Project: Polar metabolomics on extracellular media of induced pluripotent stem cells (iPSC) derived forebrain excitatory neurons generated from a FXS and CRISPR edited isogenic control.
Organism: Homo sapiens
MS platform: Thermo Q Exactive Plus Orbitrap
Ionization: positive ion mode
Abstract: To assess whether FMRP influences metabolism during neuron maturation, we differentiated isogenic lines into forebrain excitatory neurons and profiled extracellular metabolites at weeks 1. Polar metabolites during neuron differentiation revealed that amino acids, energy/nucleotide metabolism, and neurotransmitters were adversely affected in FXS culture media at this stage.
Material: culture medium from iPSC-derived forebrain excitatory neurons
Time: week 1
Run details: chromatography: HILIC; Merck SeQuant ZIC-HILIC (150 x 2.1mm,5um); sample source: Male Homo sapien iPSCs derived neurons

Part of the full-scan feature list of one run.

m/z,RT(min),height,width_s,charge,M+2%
265.154,2.46,1.3e5,10,-,-
188.128,2.46,1.1e5,22,-,-
108.081,2.46,1.1e5,147,-,-
182.048,2.46,1.1e5,22,-,-
205.097,2.46,1.1e5,9,-,-
159.092,2.46,6.6e4,7,-,-
144.138,2.46,5.5e4,24,-,-
306.264,2.49,3.7e5,7,-,-
231.170,2.49,2.8e5,9,-,-
222.112,2.49,1.5e5,13,-,-
284.197,2.49,1.4e5,10,-,-
234.206,2.49,1.1e5,9,-,-
185.201,2.49,8.5e4,29,-,-
170.117,2.49,7.0e4,22,-,-
192.159,2.49,6.2e4,6,-,-
163.123,2.49,5.9e4,7,-,-
210.134,2.49,5.7e4,10,-,-
99.075,2.49,4.1e4,19,-,-
198.149,2.51,2.6e5,109,-,-
261.121,2.51,1.7e5,13,-,-
195.088,2.51,1.6e5,16,-,-
298.100,2.51,1.5e5,6,-,-
287.233,2.51,1.3e5,6,-,-
265.129,2.51,1.2e5,9,-,-
138.091,2.51,1.2e5,14,-,-
261.130,2.51,1.1e5,6,-,-
510.136,2.51,1.0e5,6,-,-
242.175,2.51,8.9e4,6,-,-
212.128,2.51,8.9e4,19,-,-
200.128,2.51,8.2e4,24,-,-
118.091,2.51,7.4e4,6,-,-
428.275,2.51,6.6e4,20,-,-
170.081,2.51,5.2e4,16,-,-
171.138,2.51,4.8e4,13,-,-
207.017,2.51,4.7e4,14,-,-
200.092,2.51,4.6e4,9,-,-
563.222,2.54,5.1e5,9,1,-
72.081,2.54,4.2e5,56,-,-
283.111,2.54,3.7e5,10,2,-
444.066,2.54,1.7e5,67,-,-
228.123,2.54,1.0e5,22,-,-
118.082,2.54,8.5e4,19,-,-
265.111,2.54,7.4e4,30,-,-
209.128,2.54,6.4e4,83,-,-
142.123,2.54,6.3e4,39,-,-
149.071,2.54,6.0e4,14,-,-
187.144,2.54,5.4e4,10,-,-
353.207,2.54,5.3e4,29,-,-
195.123,2.56,4.9e5,17,1,13
130.086,2.56,2.4e5,147,-,-
141.066,2.56,1.7e5,144,-,-
202.072,2.56,1.0e5,65,-,-
220.083,2.56,1.0e5,44,-,-
217.104,2.56,8.8e4,16,-,-
192.088,2.56,8.1e4,39,-,-
224.092,2.56,8.1e4,14,-,-
257.149,2.56,6.9e4,37,-,-
234.123,2.56,6.5e4,27,-,-
232.118,2.56,5.8e4,11,-,-
100.040,2.56,5.3e4,23,-,-
129.055,2.56,5.1e4,20,-,-
208.133,2.56,5.0e4,10,-,-
230.067,2.56,4.8e4,17,-,-
393.297,2.56,4.7e4,16,-,-
156.042,2.58,5.1e5,20,-,-
204.088,2.58,4.0e5,88,-,-
125.071,2.58,3.8e5,34,-,-
136.087,2.58,3.2e5,33,-,-
145.134,2.58,3.0e5,147,-,-
222.098,2.58,2.4e5,88,-,-
220.040,2.58,2.4e5,10,-,-
144.982,2.58,2.2e5,52,-,-
154.053,2.58,2.2e5,16,-,-
155.118,2.58,1.8e5,22,-,-
268.104,2.58,1.4e5,63,-,-
204.066,2.58,1.4e5,7,-,-
282.136,2.58,1.4e5,22,-,-
211.180,2.58,1.2e5,37,-,-
172.133,2.58,1.1e5,60,-,-
423.182,2.58,9.2e4,26,-,-
121.076,2.58,8.8e4,52,-,-
156.102,2.58,8.1e4,27,-,-
178.114,2.58,8.1e4,11,-,-
183.113,2.58,8.0e4,45,-,-
135.092,2.58,7.7e4,50,-,-
252.123,2.58,5.8e4,19,-,-
166.123,2.58,5.5e4,60,-,-
180.077,2.58,5.0e4,7,-,-
189.113,2.58,4.9e4,7,-,-
132.081,2.58,4.5e4,17,-,-
198.124,2.58,4.4e4,19,-,-
221.115,2.58,3.9e4,11,-,-
111.092,2.61,4.7e5,29,-,-
113.071,2.61,4.4e5,29,-,-
216.066,2.61,2.2e5,11,-,-
198.080,2.61,1.7e5,13,-,-
232.040,2.61,1.3e5,40,-,-
212.084,2.61,1.0e5,29,-,-
96.081,2.61,1.0e5,16,-,-
296.135,2.61,9.5e4,16,-,-
248.078,2.61,7.6e4,29,-,-
302.103,2.61,7.0e4,52,-,-
154.123,2.61,6.2e4,26,-,-
230.139,2.61,5.9e4,29,-,-
180.113,2.61,5.8e4,16,-,-
423.087,2.63,3.1e5,52,-,-
280.121,2.63,2.9e5,60,-,-
100.024,2.63,2.3e5,42,-,-
186.124,2.63,1.4e5,141,-,-
281.106,2.63,1.2e5,19,-,-
144.048,2.63,1.1e5,13,-,-
274.165,2.63,6.4e4,39,-,-
146.081,2.63,6.2e4,19,-,-
400.356,2.63,5.2e4,20,-,-
634.173,2.63,4.9e4,23,-,-
173.071,2.66,1.5e5,13,-,-
213.094,2.66,8.3e4,67,-,-
72.045,2.66,8.0e4,39,-,-
173.128,2.66,6.0e4,34,-,-
207.124,2.66,5.9e4,29,-,-
91.095,2.66,5.7e4,29,-,-
165.139,2.66,5.6e4,20,-,-
212.176,2.66,4.2e4,16,-,-
236.164,2.66,4.1e4,10,-,-
158.986,2.66,4.0e4,10,-,-
99.067,2.68,7.8e4,47,-,-
400.361,2.68,6.9e4,11,-,-
135.080,2.68,6.1e4,49,-,-
177.088,2.68,5.2e4,14,-,-
245.149,2.68,4.7e4,14,-,-
133.101,2.68,4.3e4,9,-,-
400.123,2.70,4.7e5,19,-,-
160.076,2.70,4.2e5,16,1,-
478.079,2.70,1.6e5,50,-,-
822.179,2.70,1.6e5,49,-,-
844.161,2.70,9.9e4,53,-,-
165.102,2.70,7.7e4,29,-,-
399.843,2.70,7.4e4,34,-,-
177.077,2.70,5.9e4,34,-,-
179.130,2.70,5.6e4,10,-,-
179.119,2.70,5.4e4,16,-,-
105.074,2.70,5.0e4,26,-,-
206.113,2.73,1.8e5,7,-,-
145.097,2.73,1.5e5,50,-,-
373.099,2.73,1.4e5,43,-,-
212.105,2.73,8.1e4,62,-,-
268.148,2.73,7.4e4,22,-,-
206.067,2.73,7.0e4,43,-,-
318.077,2.73,6.5e4,20,-,-
302.124,2.73,5.7e4,11,-,-
164.070,2.73,5.0e4,14,-,-
192.138,2.75,2.6e5,43,-,-
400.137,2.75,2.2e5,43,-,-
360.128,2.75,1.3e5,23,-,-
249.134,2.75,1.3e5,26,-,-
170.165,2.75,1.2e5,26,-,-
320.135,2.75,1.2e5,49,-,-
214.099,2.75,1.2e5,52,-,-
208.110,2.75,1.0e5,26,-,-
136.056,2.75,1.0e5,36,-,-
140.107,2.75,9.9e4,60,-,-
438.057,2.75,9.2e4,36,-,-
133.076,2.75,8.4e4,43,-,-
118.091,2.75,7.7e4,7,-,-
248.114,2.75,7.6e4,76,-,-
400.035,2.75,5.4e4,17,-,-
125.090,2.75,4.1e4,17,-,-
217.154,2.78,6.8e4,30,-,-
176.035,2.78,6.1e4,67,-,-
133.079,2.80,6.1e4,46,-,-
158.093,2.80,5.3e4,24,-,-
215.094,2.80,5.1e4,23,-,-
192.124,2.80,4.3e4,24,-,-
219.124,2.80,3.7e4,10,-,-
158.154,2.82,3.0e5,135,-,-
222.116,2.82,1.7e5,62,-,-
206.117,2.82,9.7e4,30,-,-
232.083,2.82,8.3e4,39,-,-
100.087,2.82,5.6e4,23,-,-
251.054,2.82,5.1e4,10,-,-
113.071,2.85,4.6e5,11,-,-
100.112,2.85,3.7e5,55,-,-
85.077,2.85,3.0e5,79,-,-
206.093,2.85,1.9e5,16,-,-
118.082,2.85,9.0e4,26,-,-
174.055,2.85,7.2e4,20,-,-
141.139,2.85,4.7e4,13,-,-
173.082,2.85,4.2e4,11,-,-
151.097,2.87,3.4e5,23,-,-
154.053,2.87,1.5e5,16,-,-
110.097,2.87,8.3e4,100,-,-
211.108,2.87,5.3e4,22,-,-
171.117,2.87,4.6e4,13,-,-
105.111,2.87,4.4e4,14,-,-
821.177,2.89,4.2e5,50,-,-
100.076,2.89,2.5e5,50,-,-
208.110,2.89,1.1e5,11,-,-
213.160,2.89,8.5e4,69,-,-
151.073,2.89,7.6e4,60,-,-
118.090,2.89,7.6e4,10,-,-
